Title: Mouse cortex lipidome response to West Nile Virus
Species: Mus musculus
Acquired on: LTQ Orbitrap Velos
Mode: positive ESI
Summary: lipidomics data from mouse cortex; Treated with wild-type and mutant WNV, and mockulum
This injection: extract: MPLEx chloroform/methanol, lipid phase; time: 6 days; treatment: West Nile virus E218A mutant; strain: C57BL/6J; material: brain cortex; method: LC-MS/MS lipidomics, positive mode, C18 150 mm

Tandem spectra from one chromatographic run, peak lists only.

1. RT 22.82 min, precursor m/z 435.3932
tall: 154.1058 / 171.1359 / 418.3913
short: 282.2575 / 322.9110 / 400.4633 / 417.4374

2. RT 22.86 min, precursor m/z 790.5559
tall: 605.6848
medium: 184.0547 / 649.4558 / 703.5042 / 731.4377 / 772.4712
short: 185.0461 / 233.8500 / 351.0256 / 451.4581 / 465.6530 / 488.1840 / 532.3413 / 548.6100 / 558.4484 / 562.3805 / 591.2784 / 606.4080 / 617.4851 / 618.5524 / 638.5200 / 647.5123 / 667.6077 / 687.3871 / 710.6282 / 732.5037 / 740.5179 / 747.4723 / 754.6293 / 760.4413 / 773.6932

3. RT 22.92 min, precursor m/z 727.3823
tall: 369.1805 / 613.2674 / 669.3293
medium: 184.0729 / 557.2040 / 567.1789 / 605.3017 / 727.3800
short: 188.1481 / 292.7815 / 312.8153 / 315.7594 / 339.2141 / 345.7209 / 406.9759 / 443.1378 / 629.7014

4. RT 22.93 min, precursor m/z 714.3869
tall: 369.1822 / 557.2063 / 613.2687 / 669.3312
medium: 313.1198
short: 181.0258 / 184.0732 / 245.0935 / 283.1093 / 283.2627 / 339.1713 / 353.1873 / 383.1979 / 501.1428

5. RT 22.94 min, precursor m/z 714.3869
tall: 669.3817
short: 184.0337 / 283.2537 / 590.4478 / 616.5159 / 655.4346 / 668.2726 / 670.2472 / 671.6681 / 678.3986 / 694.9349 / 696.4657

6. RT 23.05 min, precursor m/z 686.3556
tall: 402.2065 / 486.9243 / 528.4531 / 544.6775 / 587.6833 / 588.4495 / 624.9671 / 630.8793 / 641.5705 / 644.1240 / 668.7027
medium: 221.0501 / 238.1521 / 311.1547 / 341.3447 / 386.3459 / 400.3057 / 409.3982 / 419.8455 / 465.4342 / 503.6776 / 546.5429 / 649.3833

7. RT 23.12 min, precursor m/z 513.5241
tall: 256.2964 / 257.2287 / 258.2159
short: 232.0783 / 453.2094 / 495.3242 / 496.5135 / 504.3378 / 505.3947

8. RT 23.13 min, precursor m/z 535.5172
tall: 407.3167 / 517.2817 / 535.5129
medium: 268.2039 / 280.2273 / 475.3868 / 485.5827 / 490.3331 / 491.5148 / 526.3889
short: 132.9794 / 150.9448 / 186.1250 / 194.9704 / 213.9243 / 239.2578 / 269.1759 / 274.1333 / 279.2224 / 305.2834 / 313.2715 / 356.2821 / 385.1679 / 410.2029 / 434.2647 / 445.4769 / 447.6636 / 452.9641 / 461.3125 / 476.0535 / 477.2584 / 479.3282 / 489.5590 / 499.4167 / 506.5089 / 518.5202

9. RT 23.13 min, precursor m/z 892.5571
tall: 184.0732 / 256.2627 / 525.1772 / 581.2417
medium: 257.2669 / 258.2680 / 337.0226 / 361.1255 / 364.0489 / 383.6796 / 393.0841 / 469.1193 / 500.2096 / 636.2930 / 637.2943 / 709.4537 / 857.7809
short: 90.0385 / 107.9797 / 156.1028 / 265.0878 / 285.0876 / 305.7260 / 363.2254 / 809.1556

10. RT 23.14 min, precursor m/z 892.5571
tall: 637.4590 / 833.6281
medium: 184.0715 / 524.6283 / 636.4379 / 709.5437 / 720.5573 / 751.5983 / 768.7340 / 769.7224 / 787.4919 / 793.7988 / 804.7583 / 834.5706 / 873.6847 / 874.6022
short: 341.3562 / 408.4498 / 493.3863 / 550.4614 / 579.1990 / 663.6891 / 707.7871 / 718.3887 / 742.6212 / 749.4417 / 763.8890 / 774.6383 / 776.6621 / 780.6602 / 795.2018 / 805.6934 / 807.3705 / 862.3696 / 875.7148 / 881.7827

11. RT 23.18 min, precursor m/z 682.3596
tall: 581.2411 / 637.3037
medium: 525.1799
short: 184.0730 / 393.0846

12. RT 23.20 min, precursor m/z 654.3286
tall: 341.3454 / 465.3796 / 556.6465 / 567.3441 / 611.4811 / 627.6180 / 636.4690
medium: 190.9370 / 193.9559 / 201.9611 / 368.3147 / 397.0494 / 598.2453 / 637.3952

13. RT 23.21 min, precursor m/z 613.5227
tall: 170.1536 / 181.0256 / 198.1848 / 313.1193 / 369.1817
medium: 175.0149 / 189.0306 / 227.0463 / 241.0618 / 245.0932 / 257.0570 / 283.1087 / 339.2997 / 367.3313 / 501.1419 / 557.2056
short: 129.0703 / 147.1167 / 189.1640 / 231.0770 / 239.0465 / 256.2601 / 295.1078 / 297.1250 / 318.2371 / 327.1346 / 334.2356

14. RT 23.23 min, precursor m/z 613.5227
tall: 557.1918
medium: 339.3240 / 367.3100 / 369.1781 / 558.2231
short: 313.0643 / 501.1966

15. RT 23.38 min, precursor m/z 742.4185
tall: 600.7115 / 657.3849 / 698.4462 / 723.7019 / 724.5883
medium: 250.2217 / 278.1376 / 288.0388 / 336.3856 / 402.2569 / 430.4111 / 437.3495 / 453.4433 / 457.2658 / 459.2941 / 464.2498 / 465.4069 / 482.4267 / 486.5432 / 501.4983 / 518.3853 / 524.3564 / 554.1270 / 569.7114 / 582.5084 / 601.5419 / 620.3254 / 643.6356 / 653.5176 / 655.3378 / 662.7240 / 681.6016 / 682.6084 / 685.1118 / 699.5695 / 710.5421

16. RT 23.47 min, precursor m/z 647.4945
tall: 318.3957 / 350.2904 / 362.9212 / 380.1448 / 427.1548 / 468.1349 / 469.1751 / 519.4234 / 562.0386 / 597.4012 / 603.4478 / 617.3343
medium: 220.2762 / 377.2428 / 379.1499 / 441.2365 / 589.4207 / 611.6232 / 629.6795

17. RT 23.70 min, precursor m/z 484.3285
tall: 343.3105
medium: 312.3162 / 341.3047 / 342.3067
short: 93.9162 / 95.0858 / 109.1007 / 141.8405 / 147.0945 / 155.0089 / 184.0741 / 191.8159 / 237.0561 / 311.1705 / 380.1368 / 445.9137 / 461.2577

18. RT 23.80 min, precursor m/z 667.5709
tall: 667.5734
medium: 311.3555 / 410.1156 / 444.4948 / 544.5817 / 569.6001 / 605.9598 / 607.3268 / 624.2451 / 636.5051
short: 310.3401 / 386.7102 / 466.3886 / 507.7628 / 537.5751 / 582.0486 / 610.4300 / 622.3876 / 623.2302

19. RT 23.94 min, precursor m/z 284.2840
tall: 248.2326 / 249.2263 / 266.2456 / 267.2519 / 284.2858
medium: 150.1212
short: 109.1358 / 112.1482 / 114.1334 / 123.1360 / 125.1038 / 128.0905 / 129.1588 / 136.1385 / 137.1351 / 142.1665 / 143.1815 / 149.1580 / 151.1380 / 152.1572 / 153.1826 / 154.1670 / 157.1538 / 165.1376 / 166.1937 / 167.2029 / 169.1867 / 170.1091 / 178.1859 / 179.1186 / 184.1246 / 185.1939 / 198.1767 / 213.2245 / 214.2312 / 228.2040

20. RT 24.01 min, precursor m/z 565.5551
tall: 282.2684 / 283.2445 / 284.2621
short: 184.1434 / 248.2870 / 265.2731 / 266.2782 / 425.3702 / 548.4154

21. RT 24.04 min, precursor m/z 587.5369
tall: 341.3294 / 342.3604 / 447.4491 / 489.3668 / 545.3204 / 569.5471 / 570.5988
medium: 192.0261 / 266.2724 / 276.3171 / 305.2618 / 311.2749 / 319.0693 / 320.0885 / 322.3386 / 325.0777 / 355.3984 / 383.3676 / 395.4268 / 396.3444 / 417.3811 / 443.2803 / 455.3690 / 459.4132 / 477.5460 / 490.5443 / 499.6693 / 507.5527 / 513.4109 / 527.2280 / 529.5143 / 542.3007 / 543.6486 / 544.4916 / 551.5692 / 568.9288

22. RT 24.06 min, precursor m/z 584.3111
tall: 442.7239 / 528.2661 / 565.4236
medium: 133.1557 / 171.1828 / 202.0487 / 260.2149 / 312.2346 / 313.3638 / 317.2214 / 318.3907 / 324.3121 / 329.0492 / 341.3723 / 342.3504 / 344.1121 / 374.4312 / 379.2346 / 395.4475 / 403.3799 / 407.7083 / 443.7397 / 457.2500 / 461.5243 / 472.2352 / 486.3662 / 511.5712 / 526.2911 / 527.2780 / 538.4474 / 539.7175 / 540.7737 / 542.3340 / 552.3256 / 566.3422
short: 447.4333

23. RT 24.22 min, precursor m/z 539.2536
tall: 158.9973 / 231.0375 / 483.1805
medium: 131.0946 / 174.9370 / 253.1251
short: 141.0293 / 144.9504 / 287.0893 / 455.2648 / 484.1585 / 521.4506

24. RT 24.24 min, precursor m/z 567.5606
tall: 282.2499 / 367.6522 / 409.1794 / 426.3325 / 435.2496 / 447.1696 / 495.5617 / 509.3225 / 531.4761 / 540.2126 / 543.2986 / 549.6833 / 557.1846
medium: 152.9782 / 183.9918 / 185.0114 / 227.1382 / 441.3762 / 470.3164 / 471.5760 / 506.2809 / 525.9108

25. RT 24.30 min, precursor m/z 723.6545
tall: 582.8414 / 625.7684
medium: 331.0435 / 382.0763 / 383.4103 / 402.1120 / 403.3620 / 412.4290 / 443.2538 / 453.3342 / 490.4634 / 534.9716 / 600.6001 / 662.7964 / 680.3701 / 692.1038 / 705.7546 / 706.4655
short: 184.0287 / 314.2040 / 393.2134 / 422.0475 / 442.3246 / 456.4171 / 458.2497 / 540.4973 / 574.4375 / 609.5306 / 655.3370 / 681.4200 / 721.2587

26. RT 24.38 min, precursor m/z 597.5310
tall: 339.3430 / 367.4485 / 455.2755
medium: 198.2234 / 412.4849 / 433.4289 / 456.1886 / 499.4730 / 500.5212 / 508.1238 / 579.5734 / 580.1962
short: 170.0484 / 213.0920 / 262.0742 / 317.3528 / 332.1167 / 341.3133 / 343.2223 / 368.1192 / 375.3582 / 410.4612 / 474.6575 / 571.4276

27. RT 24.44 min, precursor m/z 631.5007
tall: 250.1411 / 631.5006
medium: 194.1145 / 206.1147 / 208.1303 / 220.1302 / 318.2395 / 334.2348
short: 93.0701 / 94.0261 / 95.0852 / 97.1012 / 109.1011 / 111.1164 / 121.1012 / 135.1166 / 150.0882 / 164.1041 / 165.1121 / 180.0991 / 207.1187 / 221.1352 / 234.1460 / 236.1255 / 262.1381 / 264.1635 / 320.2564 / 336.2475 / 341.3057 / 349.2426 / 350.2296 / 363.2608 / 460.3736 / 487.3887 / 490.3152 / 517.3949

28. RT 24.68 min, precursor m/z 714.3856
tall: 564.9225 / 594.3404 / 601.9016 / 602.5079 / 604.7363 / 620.3601 / 658.4207 / 668.4762 / 669.4795 / 670.5885 / 671.3108 / 695.5801 / 696.4763
medium: 234.1866 / 294.2257 / 341.3592 / 344.4061 / 345.3098 / 374.2042 / 381.4093 / 383.1273 / 421.2083 / 431.3424 / 436.3011 / 479.4568 / 530.5775 / 531.3433 / 570.3035 / 615.8331 / 616.4405 / 629.2367 / 631.3297 / 655.1152 / 656.4728 / 659.2324 / 664.7410

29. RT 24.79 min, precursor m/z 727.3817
tall: 183.9938 / 628.5712
medium: 205.9014 / 255.1698 / 289.2747 / 304.1527 / 386.2628 / 431.5194 / 444.0776 / 446.2534 / 458.3741 / 459.9969 / 461.3612 / 462.3581 / 477.2899 / 488.2720 / 519.6106 / 529.8411 / 541.7103 / 549.3646 / 599.2440 / 602.4071 / 603.4485 / 608.5140 / 627.6394 / 629.6620 / 643.4154 / 663.5433 / 665.5979 / 667.9471 / 691.4135 / 695.6156 / 708.4790 / 709.4618 / 710.3629
short: 683.3655

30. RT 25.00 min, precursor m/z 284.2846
tall: 248.2237 / 249.2394 / 266.2536 / 267.2226
medium: 247.2524
short: 112.0769 / 114.1012 / 115.1316 / 125.0919 / 129.1084 / 136.1287 / 137.1622 / 138.1553 / 139.1013 / 140.0968 / 142.1646 / 150.0896 / 151.1984 / 152.1553 / 156.1226 / 157.1736 / 164.1612 / 165.1735 / 170.1872 / 171.1411 / 178.2169 / 179.1813 / 185.2204 / 186.1105 / 192.1405 / 193.1650 / 199.1640 / 213.2672 / 214.2039 / 228.2382 / 265.2430
